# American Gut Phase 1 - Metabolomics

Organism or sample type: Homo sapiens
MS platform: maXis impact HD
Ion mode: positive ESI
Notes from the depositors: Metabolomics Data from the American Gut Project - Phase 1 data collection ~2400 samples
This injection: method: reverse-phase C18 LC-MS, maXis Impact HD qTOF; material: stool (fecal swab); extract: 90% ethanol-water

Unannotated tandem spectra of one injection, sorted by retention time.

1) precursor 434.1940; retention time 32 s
strong (>30%): 146.0304 169.0986 189.0863 207.0159 208.0644 217.0489 233.1120 239.0212 241.0163 257.1970 261.1054 265.0743 275.0320 289.1700 304.1187 328.1927 357.2183 410.9034 413.4781 416.1646 427.0704 432.2274
medium (5-30%): 184.0674 185.0063 210.1656 232.1227 235.0179 254.8634 272.1394 297.2029 316.1448 321.0537 339.1294 363.1160 386.2258 419.1456

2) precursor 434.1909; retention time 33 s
strong (>30%): 434.1882
medium (5-30%): 112.1139 147.0244 169.0928 187.0918 190.0892 200.9142 201.0668 202.0750 211.0249 230.1320 258.1837 258.2001 262.9832 287.1022 289.1782 316.0728 321.0436 322.1485 323.1677 325.0641 328.9599 334.9778 336.0351 339.0557 344.0016 358.1206 372.1083 374.1587 388.1965 390.8724 391.0225 397.1298 416.1437 424.0091 426.8653

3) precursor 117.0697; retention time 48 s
strong (>30%): 117.0695
medium (5-30%): 115.0537

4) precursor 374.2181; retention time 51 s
strong (>30%): 180.1002
medium (5-30%): 117.0701 121.0646 128.0686 143.1012 144.0724 146.0694 162.0914 181.1046 240.0611 339.0023 339.2051 344.0522 358.0667
weak (<5%): 116.0698 145.0625 146.0183 159.0520 160.0102 163.0742 163.0957 238.9615 276.0834 317.3126 341.8204 344.9401 356.1288 357.1760

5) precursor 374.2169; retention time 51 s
strong (>30%): 145.0660 180.1012
medium (5-30%): 117.0690 162.0897 163.0733
weak (<5%): 134.0971 136.0383 182.1106 182.8996 183.0299 187.0728 187.9639 196.8611 198.9343 200.9781 235.0854 245.9325 265.0637 271.9316 287.9342 305.0092 335.9763 344.3521 350.8575 353.9493

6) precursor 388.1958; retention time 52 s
strong (>30%): 117.0698 180.1002
medium (5-30%): 115.0570 145.0667 148.0284 162.0931 163.0738 163.0928 181.1036 187.0005 193.0437 193.8964 225.0425 228.9961 236.9079 265.0627 281.1535 290.0356 305.9858 328.0552 329.2022 332.0392 333.2533 341.2071 360.9049 364.1263 369.3506 386.1167 386.2815

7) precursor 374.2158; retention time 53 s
strong (>30%): 180.1007
medium (5-30%): 117.0703 145.0608 162.0859 163.0729 181.1069
weak (<5%): 120.0812 150.9106 162.0549 190.0183 195.1244 212.9080 228.2064 238.0117 289.9854 307.9974 350.0459

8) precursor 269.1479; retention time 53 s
strong (>30%): 269.1458
medium (5-30%): 101.0589 169.0999 174.9878 189.1025 197.9388 210.9191 218.0318 224.0952 236.9551 253.1180
weak (<5%): 169.0708 199.9889

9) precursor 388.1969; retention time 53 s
strong (>30%): 180.1014
medium (5-30%): 115.0557 117.0702 140.0648 145.0648 146.0642 147.0711 163.0735 168.9204 181.1065 221.1192 233.9474 239.1293 268.9149 270.1455 273.0253 274.8250 275.9168 293.0423 302.0286 310.8608 314.0344 319.9908 321.9862 322.1425 356.1677 360.8577 362.8171 364.0559 372.1826 379.9344 381.0527 386.2286

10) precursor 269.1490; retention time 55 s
strong (>30%): 269.1487
medium (5-30%): 101.0578 136.0581 169.0971
weak (<5%): 110.0684 136.9311 157.1040 188.0646 209.0966 209.9772 210.0471 252.0243 261.0837

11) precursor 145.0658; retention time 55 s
strong (>30%): 115.0523 133.0347 142.0411 145.0646
medium (5-30%): 85.9601 104.0069 117.0701 117.9795 118.0721 118.9914 120.0270 122.0197 141.9507

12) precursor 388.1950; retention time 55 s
strong (>30%): 180.1000
medium (5-30%): 117.0736 120.0823 145.0658 149.0249 161.0958 162.0919 163.0724 180.1299 181.1034 183.0103 191.9893 219.0947 276.0504 295.0703 316.0841 346.8106 386.2235
weak (<5%): 121.0996 221.1309 236.0714 236.8745 269.0796 294.0026 343.0431 345.1262 370.1270 371.1833

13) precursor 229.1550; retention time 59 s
strong (>30%): 142.9504 147.0768 171.0636 182.1127 186.9685 229.1579
medium (5-30%): 91.0518 119.0882 163.9270 165.1012 177.9809 181.9495 183.0017 203.0756

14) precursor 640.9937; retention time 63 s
strong (>30%): 175.0297 245.9119 313.9485 340.9994 360.8569 370.9892 417.0706 438.0183 489.0996 491.0042 498.9889 532.8696 540.0519 582.0179 602.0120 603.0321 621.4951

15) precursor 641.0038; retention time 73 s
strong (>30%): 241.0805 324.8424 368.8779 376.0840 393.9704 413.9939 415.9737 444.7181 574.3812 578.2924 602.0274 606.4048 633.8336 641.0033
medium (5-30%): 416.7975 518.0052 582.9312 612.7116 620.6555

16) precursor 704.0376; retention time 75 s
strong (>30%): 644.0101
medium (5-30%): 82.9429 84.9604 309.9571 322.0675 326.1356 335.9942 430.0522 438.4966 440.8632 455.9729 460.7896 481.0399 508.9901 517.9999 518.9893 535.1284 547.5697 553.9366 562.7867 595.3890 602.0106 602.5637 619.9665 621.1722 622.0293 643.9120 645.0108 645.9647 646.3207 646.6893 676.8173 701.1067
weak (<5%): 603.0175 643.0369 656.8625

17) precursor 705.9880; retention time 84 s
strong (>30%): 644.0106 705.9779
medium (5-30%): 84.9567 355.0913 435.9936 497.5668 497.8138 498.9579 512.4534 549.0025 562.0253 582.0573 602.0607 622.0173 637.9344 643.9473 645.0301 700.7686

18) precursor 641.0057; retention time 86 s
strong (>30%): 184.1006 361.9938 384.4648 387.1583 471.2127 479.9936 514.0564 561.9871 575.0359 602.0306 608.8474 622.0242 640.9995
medium (5-30%): 204.9709 227.9939 345.0270 414.1375 448.9287 518.0022 541.4677 554.0613 558.0231 582.0031 583.0267

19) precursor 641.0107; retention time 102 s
strong (>30%): 207.0470 212.0861 227.9898 258.1067 290.0027 292.0647 344.0134 376.9476 413.9666 432.0408 435.9681 456.9975 516.0827 517.4536 522.0095 582.0232 582.1902 589.2758 602.0232 602.0632 604.0026 604.2787 641.0061

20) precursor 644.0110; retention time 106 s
strong (>30%): 644.0134
medium (5-30%): 182.9727 184.8835 275.9198 386.2702 391.0934 392.0036 398.9700 469.4558 522.9538 572.7921 602.0212 619.9631 628.0350 640.0548 641.0042 641.5003 642.0011
weak (<5%): 334.9526 367.0482 401.0368 407.1305 427.9765 497.9985 501.7578 507.0839 525.0674 585.0073 603.0425 604.0182

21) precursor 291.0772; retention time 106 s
strong (>30%): 289.0883
medium (5-30%): 115.0060 117.0669 131.0825 137.0594 145.0214 147.0814 155.9144 156.0722 164.9351 165.0567 177.0462 178.0450 189.0401 193.0098 195.8442 203.0562 207.0591 215.1950 225.0625 228.1344 231.0826 239.0819 249.0537 259.0465 265.0932 272.0568 281.2432 289.0447
weak (<5%): 230.0580

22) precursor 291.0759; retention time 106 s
strong (>30%): 289.0900 291.0758
medium (5-30%): 151.0307 177.0036 195.0531 207.0532 221.0717 231.0822
weak (<5%): 90.9780 100.9931 108.0858 115.0042 132.0692 163.0294 177.0434 179.0011 189.1614 190.0117 203.9087 205.0148 229.1963 229.9341 233.0627 247.1075 249.0387 251.0717 252.0740 265.0834 275.9941 281.9265 289.0150 289.1623

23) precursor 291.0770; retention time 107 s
strong (>30%): 289.0897 291.0795
medium (5-30%): 163.0273 201.8940 221.0621 231.0802 265.0910
weak (<5%): 84.0423 115.0043 129.1001 133.0129 145.0098 151.0280 159.0336 159.0780 165.0558 169.0382 176.0179 177.0362 189.0470 189.1256 204.0922 207.0425 231.8941 233.1340 235.7717 239.0826 243.1186 248.0285 253.1452 267.9161 273.0969 281.8819 289.1702

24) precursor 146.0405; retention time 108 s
strong (>30%): 126.0440 142.0386 146.0413
medium (5-30%): 88.9536 91.0214 98.9887 100.9898 113.0372 116.0013 122.0171 122.0408 128.0340 133.0347 135.0498

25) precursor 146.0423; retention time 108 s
strong (>30%): 126.0440 146.0412
medium (5-30%): 100.0275 120.0233 122.0150 127.0752 131.9602 133.0323 133.9765 135.0494 136.9510 142.0375

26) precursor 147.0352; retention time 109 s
strong (>30%): 100.0286 103.0748 107.0001 113.0389 116.9646 126.0451 127.0726 133.0370 139.0533
medium (5-30%): 128.9535

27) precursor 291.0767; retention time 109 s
strong (>30%): 289.0902 291.0775
medium (5-30%): 195.0507 239.0788
weak (<5%): 130.0470 137.1834 140.9957 151.0320 156.0100 158.9260 170.0180 177.0431 178.1330 187.0557 192.0387 212.0938 217.0396 230.0555 231.0934 232.0806 266.1032 271.0800 289.0027 289.0381

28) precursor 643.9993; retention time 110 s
strong (>30%): 223.0746 290.9882 309.8992 315.0243 316.0044 345.8897 395.1902 405.9331 407.0937 578.9072 592.8562 602.0225 641.0034 641.4754 642.0049
medium (5-30%): 254.9299 272.0124 290.1858 314.0714 363.9672 401.0823 486.8272 488.9401 514.8159 525.5076 533.0068 551.9271 555.0319 572.1113 576.8653 601.9866 617.8071 623.2860 637.9703 642.0787 642.2109

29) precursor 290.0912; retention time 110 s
strong (>30%): 231.0840 290.0933
medium (5-30%): 116.9817 127.8905 150.9694 181.0385 194.8873 196.0537 201.1068 205.0654 207.0538 217.0765 218.0181 224.9401 229.1024 232.0847 237.8997 239.0164 245.0939 247.0858 250.9415 263.2117 271.0275 278.8254

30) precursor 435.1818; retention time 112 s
strong (>30%): 435.1868
medium (5-30%): 93.0690 123.0773 193.0029 217.0117 224.9454 251.0518 284.0508 287.1084 288.9716 317.0768 336.0046 351.1740 360.0022 362.1480 384.9422 419.0898 433.0666 433.1735
weak (<5%): 124.0888 206.0888 307.1231 336.1209 339.0127 393.9705 420.9049

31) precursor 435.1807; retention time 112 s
strong (>30%): 435.1775
medium (5-30%): 124.0851 199.1192 215.0875 256.9492 266.0190 272.9348 276.9842 281.0963 307.0377 311.2522 325.9586 333.0279 360.8161 361.1438 362.0152 362.1523 369.0286 388.0622 400.1045 420.1918 433.1491 433.1998
weak (<5%): 190.9001 213.0726 244.9626 313.0807 317.1037 337.1398 390.8380 391.1024

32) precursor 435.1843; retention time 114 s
strong (>30%): 435.1832
medium (5-30%): 171.0891 223.0705 242.9983 253.0069 257.1093 268.1281 315.1279 324.8928 328.2590 336.1140 347.9764 348.1575 360.9914 361.1565 362.1628 368.8394 373.0269 382.1269 433.1578
weak (<5%): 229.0134 237.1300 248.8589 256.0811 287.1153 314.8694 317.0532 325.2175 337.2114 365.8893 367.9121 380.9874

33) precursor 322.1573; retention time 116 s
strong (>30%): 303.1405
medium (5-30%): 100.9868 130.0600 136.0788 159.0237 166.0831 181.9146 198.0796 208.0996 212.8759 224.0914 230.7937 236.1152 236.1586 251.0284 269.9797 277.0997 301.0866 303.0186 320.1626 322.1543
weak (<5%): 268.9444 304.7632 306.1247

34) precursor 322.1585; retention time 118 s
strong (>30%): 303.1404
medium (5-30%): 126.0796 133.1051 150.0178 156.1058 242.9528 243.1613 244.9195 255.0681 269.0866 304.1433 322.1611
weak (<5%): 113.9647 125.0731 131.0742 134.0922 157.0551 220.0674 234.0609 246.0854 252.9201 269.9280 274.9421 277.0712 277.1021 280.1708 281.9675 284.1555 306.1478

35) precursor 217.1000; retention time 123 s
strong (>30%): 144.0798 217.1039
medium (5-30%): 132.0790 139.0732 143.0725 148.0768 149.0942 152.0043 171.9136 173.1072 183.1060 188.0661 210.0567

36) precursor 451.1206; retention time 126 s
strong (>30%): 451.1186
medium (5-30%): 195.0772 331.1707
weak (<5%): 81.0704 114.0595 116.0751 131.9714 151.0727 152.0806 154.0321 159.0659 163.0693 166.0548 172.0045 185.0511 199.0238 220.9928 221.0732 242.0723 262.1511 262.9105 267.0985 294.9987 326.9447 331.2280 333.1675 344.1090 370.8317 390.0739 396.7429 414.4840 418.2170 426.0052 437.1895 449.2826

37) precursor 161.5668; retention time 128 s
strong (>30%): 126.0430 139.0509 148.0583
medium (5-30%): 79.0518 99.9531 100.9901 104.0306 107.1276 113.0354 116.0506 117.0370 119.0020 128.0417 135.0461 139.0099 145.0140 147.8162 147.8473 152.0699 155.9695 160.0559
weak (<5%): 136.9531 148.1226

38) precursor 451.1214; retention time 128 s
strong (>30%): 451.1218
medium (5-30%): 138.0534 138.0713 154.9891 167.9872 186.0790 201.0792 264.0437 312.9748 321.8380 322.1498 331.1659 335.1035 353.0166 372.1693 379.0866 419.1554 420.8373 427.0370 437.2085 441.7050 449.2010
weak (<5%): 120.0794 189.0414 195.0669 207.0774 208.9503 223.0676 245.0949 292.6832 303.1288 323.0957 375.0846 385.1493 403.2228 405.0956

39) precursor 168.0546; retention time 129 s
strong (>30%): 168.0536
medium (5-30%): 126.0437 139.0538 148.0563
weak (<5%): 84.9556 89.0573 105.0314 115.9659 121.1026 125.9767 125.9847 132.9788 135.0485 143.9961 146.0357 148.9494 151.0267 155.0481 162.0006 164.0273

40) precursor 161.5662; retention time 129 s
strong (>30%): 113.0331 126.0425 139.0514 148.0587
medium (5-30%): 100.9919 111.0762 119.0032 122.0399 124.9927 125.8358 133.0667 135.0502 137.0093 145.0144 152.0591
weak (<5%): 84.9628 132.9747 133.0140 143.0011 147.0418 159.8439
